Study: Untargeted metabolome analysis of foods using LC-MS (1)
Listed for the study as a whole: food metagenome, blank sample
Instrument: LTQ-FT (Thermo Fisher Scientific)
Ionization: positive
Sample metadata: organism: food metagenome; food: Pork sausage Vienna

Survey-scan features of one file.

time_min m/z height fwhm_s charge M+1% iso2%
18.86 229.155 2.6e5 9 1 10 -
18.86 613.158 2.1e5 6 1 19 11
18.86 485.092 1.5e5 7 - - -
18.86 229.154 1.4e5 12 1 19 -
18.88 273.084 1.4e6 6 1 11 -
18.88 641.214 1.3e5 9 1 27 -
18.88 266.088 1.2e5 6 - - -
18.91 666.131 9.4e4 7 - - -
18.93 318.119 3.4e5 8 - - -
18.96 729.231 9.3e4 8 1 38 -
18.98 593.193 6.7e5 10 1 29 4
18.98 524.197 1.3e5 10 1 22 -
18.98 686.249 1.2e5 10 1 36 -
18.98 774.267 1.2e5 8 1 35 -
19.01 612.214 2.1e5 9 1 25 -
19.07 562.235 1.2e5 9 1 25 -
19.26 431.133 2.0e5 10 - - -
19.26 935.311 1.0e5 15 1 37 11
19.26 773.258 9.8e4 15 1 29 -
19.29 431.140 6.5e6 12 1 13 1
19.29 861.272 1.3e6 10 1 28 7
19.29 453.123 1.0e5 15 1 17 -
19.54 392.112 1.3e5 13 1 14 4
19.66 552.180 2.4e5 13 1 27 3
19.70 269.088 1.4e6 11 1 9 1
19.70 773.257 9.6e4 21 1 30 7
19.73 1073.330 2.3e5 12 1 45 14
19.73 537.155 1.9e5 13 1 34 13
19.73 400.157 9.3e4 21 1 17 -
19.76 537.167 5.3e6 14 1 17 2
19.80 400.182 2.9e5 14 1 18 -
19.80 559.150 1.6e5 23 1 26 -
19.92 636.270 1.2e5 19 1 28 7
19.96 474.217 1.1e5 21 1 24 4
22.86 310.176 1.2e5 85 1 16 2
26.42 166.086 9.8e4 28 1 10 -
27.20 277.129 1.6e5 27 1 13 1
30.15 456.258 1.9e5 25 2 44 -
30.57 232.154 1.0e5 22 1 13 -
30.63 232.154 1.2e5 15 1 11 -
31.89 720.151 1.0e5 26 2 50 -
32.26 684.138 3.3e5 22 2 41 -
32.26 683.887 2.0e5 24 2 124 -
32.36 652.859 1.4e5 22 2 69 -
32.70 723.369 1.4e5 35 - - -
32.87 723.035 1.0e5 37 1 38 -
33.28 205.096 1.2e5 19 1 19 -
33.34 205.097 1.9e5 19 1 12 -
33.53 755.408 1.1e5 30 - - -
34.01 826.948 1.1e5 35 2 88 -
34.71 952.513 3.2e5 26 2 99 -
34.71 635.344 3.0e5 28 3 107 -
34.90 728.060 1.5e5 11 3 111 -
39.60 664.373 9.4e4 13 3 93 -
40.06 811.147 4.2e5 12 1 4 -
40.06 810.896 4.0e5 12 2 66 -
40.06 810.647 2.1e5 14 1 57 -
40.17 873.038 1.1e5 12 1 18 -
40.20 873.238 1.3e5 12 - - -
40.20 873.439 1.3e5 12 - - -
40.23 875.641 1.2e5 13 - - -
40.26 876.041 4.8e5 11 1 4 -
40.26 730.202 3.6e5 11 - - -
40.26 876.242 3.5e5 11 - - -
40.26 875.841 3.0e5 11 1 24 -
40.26 730.035 2.5e5 11 3 103 -
40.26 876.442 2.1e5 11 - - -
40.26 730.537 1.7e5 11 - - -
40.26 876.643 1.2e5 11 - - -
40.26 729.868 1.1e5 11 1 39 -
40.36 585.018 1.1e5 12 3 90 -
40.46 732.612 1.1e5 13 2 50 -
41.18 689.096 1.3e5 12 2 53 -
41.18 689.347 1.1e5 10 - - -
42.31 1012.857 1.8e5 12 3 171 -
44.22 820.599 1.4e5 14 1 5 -
44.22 820.399 1.3e5 14 1 21 -
44.22 820.800 1.2e5 14 - - -
44.25 684.001 9.5e4 14 - - -
44.57 630.358 2.3e5 13 2 60 -
46.43 807.890 2.7e5 14 2 79 -
51.30 281.186 4.2e5 26 1 13 1
55.81 314.138 7.9e5 21 1 15 1
55.84 627.269 6.8e5 21 1 33 6
67.50 631.275 9.6e4 29 1 36 6
68.29 288.158 1.1e5 25 - - -
68.43 583.755 2.3e6 16 2 72 -
68.43 1165.505 5.8e5 14 1 79 27
68.43 874.381 1.2e5 14 2 107 -
68.46 583.253 7.7e6 16 1 21 2
68.50 288.159 2.7e5 21 1 1 -
68.50 575.312 1.1e5 15 1 36 8
70.30 300.289 2.3e5 22 1 17 -
70.77 631.276 1.1e5 13 1 44 5
70.89 583.254 1.2e7 18 1 23 2
70.89 583.755 3.9e6 15 2 69 -
70.89 1165.506 4.1e5 15 1 72 27
70.92 583.239 2.6e5 18 2 54 -
72.15 500.239 2.4e5 27 1 27 5
72.19 387.180 1.2e5 11 1 22 -
72.22 583.270 1.0e5 9 2 40 -
72.22 404.207 9.7e4 18 1 24 -
72.28 583.254 1.1e7 18 2 36 -
72.28 1165.506 3.9e5 14 1 78 31
72.36 274.144 1.4e5 23 1 15 -
73.07 512.206 9.8e4 13 1 38 -
73.16 254.088 2.5e5 26 1 13 -
73.16 843.093 9.8e4 33 - - -
73.18 505.164 1.4e6 15 1 31 6
73.18 253.082 2.1e5 24 1 6 25
73.21 253.086 5.0e6 24 1 14 1
73.24 272.128 7.7e5 8 1 17 -
73.27 524.206 7.0e5 17 1 40 8
73.27 562.951 1.0e5 31 - - -
73.27 962.238 1.0e5 31 - - -
73.27 964.823 9.9e4 31 - - -
73.36 273.131 2.5e5 9 1 8 -
73.39 543.248 2.0e6 24 1 33 5
73.39 385.187 1.3e5 34 1 24 -
73.44 565.230 2.8e5 20 1 33 7
73.44 836.352 2.2e5 17 1 40 12
73.47 272.128 1.9e6 24 1 14 1
75.22 332.185 1.2e5 21 1 20 2
75.80 448.342 1.2e5 23 1 31 4
75.90 274.144 2.1e5 20 1 16 -
76.09 424.342 4.1e5 23 1 23 3
77.03 599.250 1.0e5 22 1 38 6
77.32 583.253 3.6e6 16 1 27 4
77.32 583.757 1.2e5 12 1 8 -
77.58 289.162 5.5e5 11 - - -
77.67 575.310 3.0e6 22 1 31 5
77.70 401.218 1.2e5 36 1 21 -
77.74 288.159 5.8e6 24 1 12 1
77.74 597.293 1.8e5 20 1 37 8
78.03 684.314 1.1e5 20 1 43 10
78.15 771.334 4.5e5 18 1 42 10
78.58 593.261 5.2e5 12 1 35 -
78.61 400.342 3.8e5 9 - - -
78.64 287.147 3.4e6 8 - - -
78.64 399.203 2.5e5 14 1 31 -
78.66 287.151 9.8e4 7 - - -
78.66 880.406 9.5e4 44 - - -
78.69 401.345 1.4e5 12 - - -
78.72 613.807 1.4e5 14 - - -
78.72 690.531 1.4e5 19 - - -
78.72 114.258 1.2e5 7 - - -
78.74 593.263 7.3e5 33 1 40 -
78.74 879.403 3.2e5 42 - - -
78.74 747.088 2.9e5 29 - - -
78.74 590.756 1.8e5 26 - - -
78.74 609.237 1.3e5 32 - - -
78.74 734.325 1.3e5 17 - - -
78.74 684.340 1.3e5 17 - - -
78.74 751.765 1.2e5 29 - - -
78.74 875.377 1.0e5 14 - - -
78.74 519.958 1.0e5 28 - - -
78.74 963.529 1.0e5 29 - - -
78.77 287.147 4.6e6 8 1 5 -
78.77 287.145 1.2e6 8 1 18 -
78.77 400.342 5.2e5 13 - - -
78.77 399.203 3.0e5 8 1 23 -
78.77 613.688 1.8e5 29 - - -
78.77 840.143 1.2e5 29 - - -
78.77 349.152 9.4e4 29 - - -
78.77 876.384 9.4e4 24 2 67 -
78.79 571.266 4.4e6 29 - - -
78.79 286.139 1.4e6 14 1 9 16
78.79 843.093 4.3e5 27 - - -
78.79 517.717 3.7e5 29 - - -
78.79 750.200 3.4e5 29 - - -
78.79 286.135 3.2e5 16 - - -
78.79 959.678 3.1e5 29 - - -
78.79 561.194 2.7e5 27 - - -
78.79 839.165 1.9e5 27 - - -
78.79 598.240 1.7e5 22 2 71 -
78.79 114.258 1.7e5 6 - - -
78.79 587.276 1.6e5 8 - - -
78.79 483.069 1.6e5 27 - - -
78.79 479.851 1.3e5 29 - - -
78.79 560.758 1.3e5 27 - - -
78.79 552.435 1.2e5 24 - - -
78.79 946.315 1.2e5 26 1 67 44
78.79 674.480 1.2e5 27 - - -
78.79 960.959 1.1e5 28 - - -
78.79 520.334 1.0e5 26 - - -
78.79 574.318 9.8e4 19 - - -
78.82 571.278 1.1e8 22 1 24 3
78.82 964.819 4.6e5 26 - - -
78.82 962.242 4.1e5 28 - - -
78.82 562.948 4.0e5 26 - - -
78.82 967.410 3.6e5 29 - - -
78.82 614.735 3.5e5 29 - - -
78.82 519.209 3.4e5 28 1 29 20
78.82 1120.610 3.3e5 27 - - -
78.82 562.070 3.3e5 28 - - -
78.82 677.015 3.1e5 26 - - -
78.82 612.644 3.0e5 27 - - -
78.82 560.322 3.0e5 27 - - -
78.82 516.974 3.0e5 26 - - -
78.82 675.745 2.9e5 29 - - -
78.82 1124.107 2.8e5 29 - - -
78.82 673.220 2.8e5 26 - - -
78.82 748.641 2.7e5 28 - - -
78.82 1127.626 2.6e5 27 - - -
78.82 847.057 2.5e5 26 - - -
78.82 563.830 2.3e5 27 - - -
78.82 1122.356 2.3e5 27 - - -
78.82 481.133 2.2e5 28 - - -
78.82 518.462 2.0e5 29 - - -
78.82 1125.864 2.0e5 24 - - -
78.82 610.568 2.0e5 26 - - -
78.82 518.835 2.0e5 26 - - -
78.82 1343.880 1.6e5 29 - - -
78.82 559.451 1.6e5 27 - - -
78.82 1353.983 1.6e5 29 - - -
78.82 483.717 1.6e5 26 - - -
78.82 690.540 1.5e5 19 - - -
78.82 481.777 1.5e5 26 - - -
78.82 520.710 1.5e5 28 2 46 -
78.82 613.816 1.5e5 19 - - -
78.82 1348.911 1.4e5 26 - - -
78.82 615.786 1.4e5 27 - - -
78.82 671.964 1.3e5 27 - - -
78.82 482.099 1.3e5 28 - - -
78.82 611.604 1.3e5 11 - - -
78.82 480.491 1.2e5 29 - - -
78.82 519.583 1.2e5 29 2 71 -
78.82 562.509 1.2e5 26 - - -
78.82 450.502 1.2e5 29 - - -
78.82 1129.395 1.1e5 27 - - -
78.82 480.171 1.1e5 24 - - -
78.82 789.184 1.1e5 26 - - -
78.82 561.632 1.1e5 29 - - -
78.82 745.542 1.0e5 27 - - -
78.82 564.271 9.7e4 28 - - -
78.82 424.953 9.6e4 13 - - -
78.82 517.345 9.4e4 28 - - -
78.85 288.150 4.3e5 29 - - -
78.85 733.816 2.5e5 11 - - -
78.85 875.392 2.1e5 26 2 96 -
78.85 287.139 1.9e5 23 - - -
78.85 966.113 1.4e5 29 - - -
78.85 201.055 1.2e5 24 - - -
78.85 564.713 1.1e5 29 - - -
78.85 957.129 9.3e4 29 - - -
78.87 286.143 4.2e7 28 - - -
78.87 845.070 1.4e5 26 - - -
78.90 732.823 7.1e5 24 2 95 -
78.90 590.254 1.7e5 21 - - -
78.93 594.266 2.5e5 6 1 29 -
78.93 846.063 2.0e5 29 - - -
78.93 114.258 1.5e5 10 - - -
78.93 841.125 1.5e5 23 - - -
78.93 518.089 1.4e5 29 - - -
78.93 201.054 1.3e5 27 - - -
78.93 539.580 9.5e4 16 - - -
78.98 399.203 3.6e5 18 - - -
79.01 878.400 5.5e5 42 - - -
79.01 613.833 1.0e5 9 - - -
79.07 787.431 2.8e5 18 1 52 20
79.07 478.293 2.0e5 7 - - -
79.14 1003.579 1.3e5 14 1 68 -
79.14 763.430 1.1e5 18 1 46 -
79.17 502.293 9.2e5 21 1 26 3
79.17 979.579 1.4e5 16 1 60 15
79.30 585.296 2.8e5 20 1 40 7
79.30 300.159 1.2e5 15 1 20 -
79.36 478.292 8.7e5 20 1 22 2
79.51 298.143 1.1e5 6 1 12 -
79.65 299.147 1.0e5 9 1 8 -
79.68 583.280 6.7e5 23 1 35 6
79.81 298.143 9.5e5 23 1 15 1
79.84 595.279 6.1e5 20 1 34 7
79.87 526.293 9.4e4 18 1 28 -
79.98 287.147 9.7e4 13 - - -
80.07 426.357 3.3e5 27 1 27 4
80.34 1003.579 4.1e5 18 1 52 18
80.37 502.292 3.1e6 22 1 21 2
80.82 478.292 2.6e6 20 1 20 2
80.82 955.579 2.8e5 20 1 52 15
80.88 286.144 2.4e5 75 - - -
81.31 302.175 6.7e5 22 1 16 2
81.34 603.342 2.5e5 17 1 42 7
81.34 528.308 1.2e5 20 1 33 5
81.58 452.373 2.4e5 26 1 26 5
82.64 528.308 3.2e5 21 1 28 4
83.70 425.218 1.1e5 14 - - -
83.81 623.311 1.8e6 20 1 38 -
83.81 645.294 1.7e5 18 1 42 12
83.81 425.218 1.2e5 11 - - -
83.89 647.310 1.9e5 19 1 45 7
83.92 625.326 3.3e6 21 1 38 -
83.97 314.175 6.0e6 23 - - -
83.97 427.234 1.8e5 13 1 25 -
84.00 314.169 1.4e5 8 1 19 13
84.03 627.342 3.4e6 18 1 38 7
84.05 315.178 8.5e5 23 - - -
84.05 427.234 1.7e5 12 1 27 -
84.05 649.325 1.2e5 19 1 41 -
84.25 312.152 1.4e5 29 1 17 -
84.28 425.218 1.2e5 12 1 35 -
84.28 571.280 1.2e5 19 1 36 -
84.36 625.317 7.3e5 10 - - -
84.36 462.298 2.5e5 24 1 29 -
84.39 882.433 1.3e5 17 1 64 18
84.39 504.308 9.9e4 8 1 27 -
84.42 773.451 1.6e5 22 1 45 -
84.42 964.821 1.5e5 39 - - -
84.42 962.240 1.4e5 37 - - -
84.42 519.210 1.2e5 65 1 29 -
84.42 562.070 1.1e5 39 - - -
84.42 1120.606 1.1e5 37 - - -
84.42 646.289 1.0e5 22 - - -
84.42 959.673 9.9e4 37 - - -
84.42 1124.107 9.9e4 33 - - -
84.45 624.297 4.0e5 28 1 18 -
84.45 843.093 1.4e5 31 - - -
84.45 673.218 1.0e5 32 - - -
84.45 561.193 1.0e5 31 - - -
84.45 675.747 1.0e5 33 - - -
84.45 748.640 1.0e5 37 - - -
84.45 560.319 9.6e4 37 - - -
84.45 516.971 9.6e4 37 - - -
84.45 677.019 9.6e4 35 - - -
84.45 747.085 9.5e4 37 - - -
84.47 623.309 2.0e7 26 1 28 5
84.47 312.159 1.3e7 31 1 14 1
84.47 425.218 1.7e5 15 - - -
84.50 797.863 9.7e4 17 2 104 -
84.53 562.950 1.4e5 35 - - -
84.53 750.201 1.4e5 37 - - -
84.53 517.715 1.3e5 39 - - -
84.53 504.309 1.2e5 14 1 33 -
84.53 614.737 1.2e5 37 - - -
84.53 967.415 1.2e5 37 - - -
84.53 612.644 1.0e5 33 - - -
84.59 645.294 5.4e5 27 - - -
84.67 428.373 7.8e5 8 1 17 3
84.67 646.297 2.2e5 31 - - -
84.70 645.294 5.4e5 18 1 44 3
84.70 736.372 1.0e5 33 - - -
84.73 956.447 7.7e5 41 1 59 22
84.83 429.377 3.3e5 28 1 13 -
84.92 428.373 1.2e6 27 - - -
85.20 544.339 5.8e5 37 1 28 3
85.37 571.280 4.1e5 19 1 30 6
85.37 684.339 9.5e4 17 1 40 8
85.57 637.327 1.2e5 29 1 39 9
85.66 455.392 1.5e5 30 1 3 -
85.68 651.342 4.8e5 19 1 38 8
85.71 326.175 9.3e5 22 1 17 2
85.71 454.293 2.4e5 25 1 23 -
85.74 454.389 5.7e5 29 - - -
85.74 557.264 9.8e4 23 1 33 8
85.82 597.270 1.7e5 22 1 35 6
86.05 571.280 1.0e5 23 1 42 6
86.13 328.190 7.1e5 18 1 19 2
86.13 655.374 1.1e5 16 1 47 10
86.22 520.339 2.5e6 44 1 25 3
86.22 643.374 4.9e5 16 1 39 7
86.29 429.249 1.5e5 14 1 30 -
86.31 1039.674 3.7e5 32 1 63 21
86.31 480.308 1.8e5 27 1 26 -
86.34 328.191 2.0e5 11 - - -
86.34 999.642 9.3e4 25 1 62 21
86.40 429.249 1.8e5 6 1 27 -
86.42 316.190 7.1e6 25 1 14 1
86.42 631.355 2.7e5 20 1 37 7
86.45 631.373 4.6e6 21 1 35 6
86.45 653.357 9.4e4 18 1 50 8
86.58 686.369 1.0e5 19 1 46 16
86.67 883.388 1.2e5 16 1 52 16
86.71 448.233 1.2e5 21 1 27 -
86.71 878.433 1.0e5 18 1 58 17
86.77 544.265 2.0e5 21 - - -
86.96 530.324 2.5e5 24 1 27 4
87.02 544.339 8.7e5 37 1 26 4
87.07 480.404 5.8e5 27 1 28 4
87.16 522.282 1.8e5 47 1 25 -
87.26 224.200 1.5e5 10 1 25 3
87.26 222.185 9.4e4 24 1 18 -
87.38 571.280 2.9e5 27 1 37 6
87.44 224.201 5.6e5 16 1 15 1
87.44 447.394 3.4e5 17 1 32 4
88.03 330.206 1.7e5 19 1 22 -
88.09 328.190 2.9e5 22 1 19 2
88.09 583.280 2.3e5 38 1 39 7
88.14 571.280 2.8e5 23 1 32 6
88.20 597.295 8.3e5 19 1 34 6
88.25 684.339 9.5e4 25 1 40 11
88.39 480.308 7.2e5 27 1 20 2
88.54 999.643 1.1e5 26 1 56 17
88.57 530.324 5.7e5 24 1 27 3
88.85 684.340 1.0e5 22 1 45 8
88.88 571.280 5.5e5 18 1 31 5
88.96 520.339 4.5e6 55 1 23 3
89.02 1039.673 6.6e5 46 1 55 -
89.20 597.296 4.7e5 23 1 35 -
89.20 710.356 1.4e5 26 1 45 9
89.20 340.191 1.3e5 21 1 23 -
